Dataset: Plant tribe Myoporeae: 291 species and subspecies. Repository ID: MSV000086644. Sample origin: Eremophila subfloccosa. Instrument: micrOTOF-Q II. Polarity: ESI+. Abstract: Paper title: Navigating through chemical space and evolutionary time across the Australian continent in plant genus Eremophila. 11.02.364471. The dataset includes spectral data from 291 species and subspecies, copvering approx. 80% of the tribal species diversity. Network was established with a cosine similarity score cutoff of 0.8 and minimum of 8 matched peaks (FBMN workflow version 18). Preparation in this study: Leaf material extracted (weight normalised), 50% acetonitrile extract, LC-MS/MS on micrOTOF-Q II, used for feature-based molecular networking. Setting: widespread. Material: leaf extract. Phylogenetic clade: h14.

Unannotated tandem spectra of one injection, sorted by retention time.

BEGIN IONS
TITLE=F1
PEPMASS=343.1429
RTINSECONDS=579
95.0855 100
231.0641 89
232.0674 14
96.0867 11
67.0558 7
93.0735 7
307.1317 6
230.0596 6
325.1461 5
227.0612 5
265.1287 5
308.1516 5
234.1231 4
293.1085 4
243.0791 4
80.0644 4
175.1170 4
217.0723 4
END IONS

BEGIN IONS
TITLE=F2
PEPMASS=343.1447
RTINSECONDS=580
231.0654 100
95.0864 91
232.0656 17
325.1401 13
67.0524 11
227.0713 9
96.0880 7
230.0536 6
279.1385 6
81.0692 4
244.0935 4
307.1353 4
264.1085 3
85.0661 3
93.0675 3
83.0143 3
213.0810 3
254.0926 3
END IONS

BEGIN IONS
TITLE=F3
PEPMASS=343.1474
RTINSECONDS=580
95.0855 100
231.0652 100
232.0664 14
325.1480 11
67.0550 9
279.1365 9
96.0883 8
230.0560 7
307.1322 6
227.0736 5
93.0676 3
79.0529 2
255.0630 2
81.0682 2
255.1033 2
END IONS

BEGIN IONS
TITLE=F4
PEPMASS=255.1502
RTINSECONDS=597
219.1363 100
191.1420 89
209.1534 75
173.1330 56
93.0690 47
135.0797 40
149.1306 40
131.0870 39
107.0864 39
153.0906 37
95.0871 35
163.1451 31
133.1019 28
109.1021 27
81.0684 26
149.0903 26
201.1281 22
237.1487 22
END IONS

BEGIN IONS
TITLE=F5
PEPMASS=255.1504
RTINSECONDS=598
191.1428 100
219.1376 79
209.1531 76
173.1317 66
163.1470 49
131.0859 48
149.1321 48
93.0698 46
109.1014 38
135.0799 35
107.0858 34
153.0915 34
237.1510 33
95.0864 30
149.0941 27
159.1171 25
81.0692 24
159.0821 23
END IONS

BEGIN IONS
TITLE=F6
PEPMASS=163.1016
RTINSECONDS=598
107.0488 100
79.0550 14
108.0537 12
77.0382 9
120.0586 4
91.0537 3
135.0829 3
END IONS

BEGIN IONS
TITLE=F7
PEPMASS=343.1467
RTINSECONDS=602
244.0739 100
231.0643 53
95.0845 37
243.0629 26
325.1468 24
245.0754 20
232.0662 9
326.1449 7
241.0872 7
257.0843 7
81.0692 5
279.1433 5
246.0746 5
217.0902 5
227.0685 5
247.1050 5
83.0091 5
67.0552 5
END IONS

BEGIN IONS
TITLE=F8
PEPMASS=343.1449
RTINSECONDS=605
244.0731 100
231.0641 45
95.0852 30
243.0646 28
325.1424 26
245.0763 17
232.0703 6
81.0692 5
96.0884 4
269.0812 4
343.1487 3
241.0827 3
257.0802 3
326.1442 3
230.0602 3
279.1364 3
307.1455 2
215.0683 2
END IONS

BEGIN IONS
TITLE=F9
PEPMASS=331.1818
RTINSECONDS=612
269.1900 100
205.0811 33
231.0985 24
213.1263 23
161.0988 22
270.1905 21
159.0791 19
273.1552 19
316.0570 17
203.0694 17
191.0696 16
189.0829 14
295.1699 12
239.1077 12
225.0853 11
217.0849 10
69.0703 10
187.0860 10
END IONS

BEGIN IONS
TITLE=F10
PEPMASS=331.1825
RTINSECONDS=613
269.1896 100
213.1284 22
270.1924 22
295.1658 9
161.0998 8
205.0893 8
231.0995 8
227.1436 8
185.0949 7
255.1353 7
273.1518 6
171.0775 6
313.1773 6
199.1112 5
159.0785 5
225.1239 5
225.0901 5
191.0735 5
END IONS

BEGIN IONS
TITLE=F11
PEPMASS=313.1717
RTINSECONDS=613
269.1882 100
213.1271 57
161.0955 49
171.0806 38
295.1663 35
225.0894 33
239.1099 30
270.1921 28
159.0786 27
225.1252 26
253.1531 25
253.1230 25
147.0814 25
257.1205 24
227.1389 24
267.1724 23
185.0972 23
197.0973 20
END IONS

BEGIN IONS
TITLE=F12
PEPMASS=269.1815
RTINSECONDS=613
213.1283 100
227.1388 51
214.1366 44
199.1090 43
185.0951 42
171.0880 34
159.0764 28
184.0828 25
227.1759 21
225.1232 19
200.1166 17
173.0906 16
157.0594 16
157.0874 16
172.0845 15
201.1429 14
215.1572 13
202.1309 12
END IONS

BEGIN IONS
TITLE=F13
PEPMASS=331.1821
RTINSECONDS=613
269.1910 100
213.1288 23
270.1939 19
295.1673 12
189.0930 7
257.1138 7
273.1500 7
199.1096 7
227.1443 7
225.0882 6
185.0966 6
171.0799 5
231.1038 5
205.0867 5
214.1326 5
239.1022 5
255.1421 5
215.1341 5
END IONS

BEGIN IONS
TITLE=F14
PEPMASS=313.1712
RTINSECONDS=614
269.1886 100
161.0967 41
213.1249 28
171.0800 27
270.1927 26
257.1159 26
239.1079 25
295.1692 23
253.1551 23
159.0798 21
225.1294 20
253.1224 20
215.0704 18
211.1126 18
267.1743 17
199.1092 17
147.0801 17
173.0980 15
END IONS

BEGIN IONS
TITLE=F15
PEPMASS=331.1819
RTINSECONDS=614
269.1896 100
270.1928 24
213.1284 22
295.1687 10
273.1487 8
227.1422 7
199.1142 7
225.0899 6
231.1011 6
171.0782 5
185.0953 5
161.0973 4
214.1322 4
157.0619 4
255.1382 4
189.0881 4
173.0945 4
316.0574 3
END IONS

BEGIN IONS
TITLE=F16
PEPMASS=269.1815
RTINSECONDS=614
213.1284 100
171.0782 50
227.1417 47
199.1114 44
185.0964 39
214.1300 32
159.0786 14
186.0938 13
198.0979 12
187.1152 12
149.1420 11
241.1681 11
240.1590 11
225.1309 10
200.1136 10
267.1628 10
201.1267 10
212.1224 10
END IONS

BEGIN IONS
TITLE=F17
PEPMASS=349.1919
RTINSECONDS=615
269.1900 100
213.1268 35
295.1700 25
270.1925 22
161.0958 21
313.1828 20
189.0921 19
205.0861 17
239.1035 15
267.1737 15
257.1172 14
227.1414 13
201.1289 12
171.0803 12
187.1082 11
211.1121 10
231.1071 9
225.1272 9
END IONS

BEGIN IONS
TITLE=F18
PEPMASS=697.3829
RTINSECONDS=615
313.1775 100
269.1890 89
331.1897 30
314.1866 27
270.1911 20
349.1995 13
332.1897 11
295.1630 6
273.1503 6
205.0847 4
350.2267 4
331.2739 4
315.1808 3
243.1004 2
257.1161 2
285.1861 2
END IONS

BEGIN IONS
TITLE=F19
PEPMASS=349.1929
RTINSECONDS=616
269.1884 100
213.1269 27
189.0923 25
161.0967 19
295.1666 18
257.1169 15
270.1914 15
187.1144 14
267.1748 13
239.1081 13
205.0819 13
313.1775 12
199.1132 12
201.1243 10
225.1207 10
171.0780 10
227.1452 9
147.0816 8
END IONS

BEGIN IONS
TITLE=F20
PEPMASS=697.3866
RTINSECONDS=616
313.1804 100
269.1879 96
331.1916 34
270.1930 25
314.1837 21
349.1991 11
273.1500 11
332.1889 9
315.1888 6
350.2030 5
205.0903 4
295.1649 3
259.1404 2
206.0938 2
274.1595 2
347.1927 2
253.1794 2
END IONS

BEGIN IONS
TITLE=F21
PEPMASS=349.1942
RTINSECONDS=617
269.1902 100
213.1275 39
295.1696 27
189.0899 24
161.0961 24
270.1950 23
239.1027 23
205.0825 22
313.1820 18
201.1305 16
257.1187 13
159.0777 13
253.1575 11
267.1739 11
171.0832 11
225.0911 10
211.1102 9
231.1037 9
END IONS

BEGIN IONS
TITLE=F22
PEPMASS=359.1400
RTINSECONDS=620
231.0648 100
95.0859 82
245.0784 19
325.1422 18
232.0693 17
244.0721 8
96.0882 8
279.1383 7
267.1015 6
67.0524 6
227.0694 5
255.0588 5
97.0662 5
307.1306 4
323.1482 4
326.1559 4
243.0723 4
228.0826 3
END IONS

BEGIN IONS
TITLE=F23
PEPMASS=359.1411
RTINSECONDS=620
231.0660 100
95.0852 77
325.1425 17
232.0685 13
245.0801 12
307.1330 8
243.0625 6
327.1230 6
96.0909 5
267.1079 4
67.0550 4
227.0706 4
265.1161 4
279.1409 4
93.0702 3
97.0639 3
233.0658 3
326.1535 3
END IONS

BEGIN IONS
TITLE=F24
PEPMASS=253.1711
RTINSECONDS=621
177.1627 100
121.1009 59
95.0852 32
107.0862 25
93.0699 22
119.0863 21
205.1611 17
81.0707 17
135.0826 15
109.1030 14
147.1205 13
105.0699 13
133.0995 12
217.1612 12
135.1177 12
161.0969 11
109.0668 10
178.1665 10
END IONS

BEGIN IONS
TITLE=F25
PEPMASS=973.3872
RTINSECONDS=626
503.2645 100
485.2570 47
504.2675 40
325.0855 22
163.0361 17
486.2564 13
647.2886 10
147.0681 7
649.2974 7
632.2827 7
471.1152 6
471.1600 6
505.2774 6
650.3198 5
631.2840 5
648.2756 5
END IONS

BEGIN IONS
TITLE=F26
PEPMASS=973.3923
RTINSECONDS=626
503.2686 100
485.2579 61
325.0899 30
504.2624 29
486.2500 15
163.0490 12
309.1009 9
647.2872 9
809.3393 8
649.3102 7
435.1594 6
729.9044 5
632.3318 5
505.2767 5
326.0972 5
673.2971 5
827.4007 5
631.3187 5
END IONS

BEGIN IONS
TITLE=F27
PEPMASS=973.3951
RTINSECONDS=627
503.2647 100
485.2507 59
504.2698 30
325.0847 28
486.2544 17
163.0383 16
309.0955 10
486.4178 10
632.3047 7
809.3270 7
511.2397 7
631.2985 6
326.1071 6
809.4064 6
435.1210 6
647.2878 5
649.3115 5
325.1835 5
END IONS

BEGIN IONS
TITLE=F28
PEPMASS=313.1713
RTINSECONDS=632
239.1068 100
257.1184 78
171.0811 55
161.0989 52
189.0898 33
269.1925 25
147.0799 25
213.1263 24
255.1350 24
253.1210 20
201.1261 19
295.1678 18
211.1112 14
83.0838 14
159.0821 14
175.0774 14
95.0851 14
240.1134 13
END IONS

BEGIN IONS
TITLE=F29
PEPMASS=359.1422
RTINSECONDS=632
244.0722 100
245.0766 21
243.0664 16
301.1069 8
231.0663 5
325.1367 4
95.0860 4
232.0656 3
256.0802 3
188.0816 3
302.1091 2
216.0735 2
END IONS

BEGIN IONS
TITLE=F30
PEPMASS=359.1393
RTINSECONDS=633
244.0732 100
245.0767 18
243.0694 13
301.1042 7
231.0644 6
216.0710 4
95.0841 4
257.0734 3
256.0736 3
83.0153 3
325.1564 2
271.1024 2
302.1149 2
END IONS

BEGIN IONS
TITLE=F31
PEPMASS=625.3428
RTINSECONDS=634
313.1807 100
314.1834 23
269.1860 11
239.1038 5
258.1276 4
257.1173 3
255.1434 3
171.0952 3
END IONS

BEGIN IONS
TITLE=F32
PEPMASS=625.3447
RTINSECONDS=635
313.1791 100
314.1840 28
269.2013 14
296.1617 5
239.1044 4
231.0960 4
416.1556 4
END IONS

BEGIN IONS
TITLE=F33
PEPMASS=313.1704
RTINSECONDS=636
239.1073 100
161.0964 85
257.1156 80
171.0802 76
189.0900 53
159.0807 48
201.1271 44
147.0826 39
255.1348 34
269.1855 29
215.1402 29
133.0640 27
211.1120 25
295.1678 24
213.1268 23
175.0741 23
267.1693 23
187.1091 20
END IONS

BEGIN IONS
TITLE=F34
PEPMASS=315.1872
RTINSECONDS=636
197.0443 100
161.0983 26
215.1388 23
239.1080 22
189.0893 20
159.0794 17
240.1042 15
213.1327 14
257.1150 14
145.0653 13
255.1396 13
147.0792 13
133.0654 10
201.1286 10
171.0808 10
182.0186 10
173.0944 10
69.0679 9
END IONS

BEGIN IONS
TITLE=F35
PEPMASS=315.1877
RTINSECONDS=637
197.0441 100
161.0951 35
215.1432 27
257.1216 26
147.0802 22
159.0800 22
173.0963 20
171.0812 19
239.1007 18
201.1306 16
213.1293 16
269.1856 15
175.1111 15
189.0907 15
160.0850 14
185.0962 14
199.1090 13
271.2056 13
END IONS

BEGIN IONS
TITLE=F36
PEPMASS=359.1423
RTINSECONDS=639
244.0719 100
243.0637 20
245.0725 16
231.0666 5
301.1012 5
256.0639 3
325.1393 3
188.0827 2
271.0989 2
323.1217 2
END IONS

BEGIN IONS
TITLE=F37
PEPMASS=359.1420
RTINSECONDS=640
244.0740 100
243.0651 24
245.0764 21
231.0646 6
301.1029 5
95.0872 4
256.1076 4
188.0821 3
256.0702 3
246.0739 3
325.1309 2
216.0805 2
302.1125 2
END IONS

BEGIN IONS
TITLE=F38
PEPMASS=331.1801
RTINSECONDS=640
189.0894 100
161.0965 69
203.1062 42
201.1247 39
175.0757 38
147.0815 37
159.0786 34
187.1080 27
269.1839 18
187.0703 15
95.0853 15
173.0976 13
162.0978 11
257.1869 11
190.0926 11
215.1424 11
133.0630 11
211.1128 11
END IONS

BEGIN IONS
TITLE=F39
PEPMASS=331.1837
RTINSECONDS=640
189.0911 100
161.0958 78
175.0768 47
201.1292 46
147.0805 44
203.1075 38
159.0801 35
187.1102 33
229.1216 19
257.1902 19
145.0698 17
162.1017 16
213.1232 14
205.0848 14
161.0588 14
190.0977 13
215.1114 12
215.1468 12
END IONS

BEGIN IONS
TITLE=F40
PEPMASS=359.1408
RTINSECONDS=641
244.0734 100
245.0756 17
243.0647 15
257.0796 6
301.1040 6
231.0686 5
302.1072 4
256.0834 3
230.0555 3
135.0419 2
188.0951 2
95.0880 2
111.0776 2
254.0962 2
175.0733 2
359.1363 2
END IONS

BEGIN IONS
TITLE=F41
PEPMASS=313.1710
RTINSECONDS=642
161.0953 100
239.1056 84
257.1165 78
171.0799 46
201.1289 45
189.0916 44
159.0802 42
147.0813 40
269.1891 35
213.1236 31
175.0731 28
215.0700 24
161.0591 23
133.0647 22
240.1117 18
295.1698 18
69.0698 18
255.1444 18
END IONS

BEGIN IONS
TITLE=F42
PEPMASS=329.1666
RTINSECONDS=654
187.0750 100
243.1389 66
173.0590 55
273.1132 26
244.1352 20
188.0766 18
259.1090 16
174.0614 13
160.0840 11
159.0794 10
185.0974 9
201.0897 9
213.0958 9
215.1475 8
274.1223 8
171.0798 8
159.0454 7
227.0671 7
END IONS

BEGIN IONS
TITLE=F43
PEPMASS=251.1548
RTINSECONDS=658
175.1108 100
147.1185 89
105.0686 33
205.1586 32
157.1008 21
176.1175 16
119.0881 14
187.1449 13
145.1042 13
197.1300 12
148.1227 11
163.1100 9
149.0922 8
233.1487 7
107.0831 7
215.1418 7
131.0882 7
146.1103 7
END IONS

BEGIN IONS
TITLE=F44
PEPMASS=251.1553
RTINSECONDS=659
175.1124 100
147.1172 83
205.1602 21
105.0711 17
119.0863 16
157.1023 15
176.1140 12
148.1182 12
145.1001 10
215.1385 9
187.1524 7
197.1363 7
233.1548 6
163.1112 6
149.0962 6
131.0875 5
121.0995 4
155.0902 4
END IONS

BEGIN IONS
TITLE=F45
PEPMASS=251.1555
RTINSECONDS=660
175.1121 100
147.1166 74
105.0707 22
157.1009 17
205.1581 15
148.1192 12
145.0999 11
215.1437 11
176.1174 11
119.0855 10
197.1316 8
187.1479 8
163.1123 6
173.1308 5
107.0870 5
93.0685 5
233.1516 4
158.1049 4
END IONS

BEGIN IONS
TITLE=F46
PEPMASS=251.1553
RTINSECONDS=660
175.1121 100
147.1176 85
105.0710 19
157.1015 19
205.1590 17
145.1008 14
176.1125 13
148.1196 11
119.0866 9
187.1496 8
197.1320 7
173.1295 6
215.1425 6
149.0968 6
163.1112 6
233.1517 6
133.1039 6
191.1428 5
END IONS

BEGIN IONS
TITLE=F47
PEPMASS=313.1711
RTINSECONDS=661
282.0524 100
300.0620 58
254.0566 50
239.0996 19
189.0900 18
161.0953 18
257.1219 15
299.0453 8
171.0761 8
253.1159 8
171.1070 7
269.1824 7
201.1256 7
187.1109 7
185.0979 6
159.0781 6
301.0678 6
107.0829 6
END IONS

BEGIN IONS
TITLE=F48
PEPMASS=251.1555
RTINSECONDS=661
175.1117 100
147.1169 76
157.1023 21
105.0701 19
205.1583 16
145.1005 14
187.1494 11
176.1183 10
215.1431 10
119.0852 10
173.1328 7
148.1226 7
233.1546 7
197.1315 7
163.1118 4
93.0700 4
71.0475 4
163.1483 4
END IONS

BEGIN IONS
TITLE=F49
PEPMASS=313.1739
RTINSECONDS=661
282.0509 100
300.0608 60
254.0581 42
161.0921 30
257.1157 17
253.1184 15
171.0856 15
175.1165 13
239.1094 13
189.0896 13
213.1250 11
267.1698 11
283.0511 11
147.0808 9
201.1232 8
300.1509 8
69.0696 7
295.1726 7
END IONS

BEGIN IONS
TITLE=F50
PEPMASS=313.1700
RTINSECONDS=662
282.0524 100
254.0543 43
300.0617 37
239.1037 32
161.0962 28
147.0791 17
189.0948 15
159.0796 14
185.0956 13
211.1089 13
171.0842 13
175.0818 12
255.1258 12
69.0722 12
257.1209 11
198.1010 10
227.1413 9
145.0643 9
END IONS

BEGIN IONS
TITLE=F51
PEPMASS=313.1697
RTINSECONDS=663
282.0528 100
254.0549 80
300.0632 75
239.1057 33
159.0790 29
189.0889 29
257.1152 17
161.0993 14
269.1916 13
285.0285 13
255.1349 12
185.1010 12
69.0683 12
133.0726 11
175.1139 11
171.0813 11
295.1771 10
197.1008 9
END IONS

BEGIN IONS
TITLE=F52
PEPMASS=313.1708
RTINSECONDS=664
282.0516 100
161.0946 67
300.0657 44
254.0579 37
159.0777 34
257.1199 28
147.0824 25
239.1082 25
189.0902 23
171.0841 21
283.0542 14
173.0967 11
162.1014 10
243.1012 10
201.0918 10
133.0667 10
267.1757 10
213.1235 10
END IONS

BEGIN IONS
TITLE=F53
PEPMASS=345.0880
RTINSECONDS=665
312.0628 100
330.0711 67
311.1656 29
329.1811 17
331.0728 17
284.0689 16
255.1342 15
211.1081 13
271.1327 11
241.1270 10
214.1028 9
215.0675 9
259.1292 9
201.1334 8
247.1017 8
175.1916 8
285.0774 8
313.0596 8
END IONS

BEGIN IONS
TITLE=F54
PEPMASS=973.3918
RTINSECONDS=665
485.2518 100
486.2547 34
325.0929 31
631.3075 19
326.0883 14
163.0418 10
632.3812 7
673.2819 6
503.2498 6
648.2999 6
632.3261 5
487.2646 5
674.3527 5
811.4395 5
512.2234 4
637.2618 4
310.0913 4
471.1602 4
END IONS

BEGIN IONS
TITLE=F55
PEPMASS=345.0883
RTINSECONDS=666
330.0723 100
312.0628 85
284.0685 32
331.0728 21
313.0654 17
271.1262 8
311.1669 7
285.0709 7
315.0484 6
329.1694 5
332.0785 5
300.0674 4
329.0909 4
243.1370 3
256.0700 3
329.0604 3
241.1251 3
255.1038 3
END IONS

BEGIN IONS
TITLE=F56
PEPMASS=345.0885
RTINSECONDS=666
330.0724 100
312.0630 100
284.0676 36
331.0767 21
313.0667 18
285.0710 9
315.0484 5
329.0657 4
314.0676 3
332.0859 3
301.0681 2
256.0812 2
269.0402 2
297.0344 2
148.0512 2
END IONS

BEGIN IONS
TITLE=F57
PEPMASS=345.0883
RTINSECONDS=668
330.0723 100
312.0631 94
284.0680 38
331.0752 17
313.0655 16
285.0703 6
315.0486 4
329.0652 3
301.0691 2
332.0833 2
END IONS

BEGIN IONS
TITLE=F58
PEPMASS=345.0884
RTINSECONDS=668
330.0739 100
312.0626 94
284.0663 41
331.0763 17
313.0662 15
285.0714 7
329.0654 3
315.0475 3
301.0682 3
148.0508 2
332.0802 2
314.0723 2
END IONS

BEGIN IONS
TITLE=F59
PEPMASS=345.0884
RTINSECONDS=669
330.0725 100
312.0620 95
284.0671 35
313.0634 18
331.0768 17
285.0704 5
315.0512 3
329.0690 3
END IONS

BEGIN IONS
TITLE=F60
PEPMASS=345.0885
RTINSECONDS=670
330.0721 100
312.0626 94
284.0674 36
331.0756 16
313.0655 13
285.0695 5
315.0478 4
329.0644 3
314.0676 2
332.0815 2
END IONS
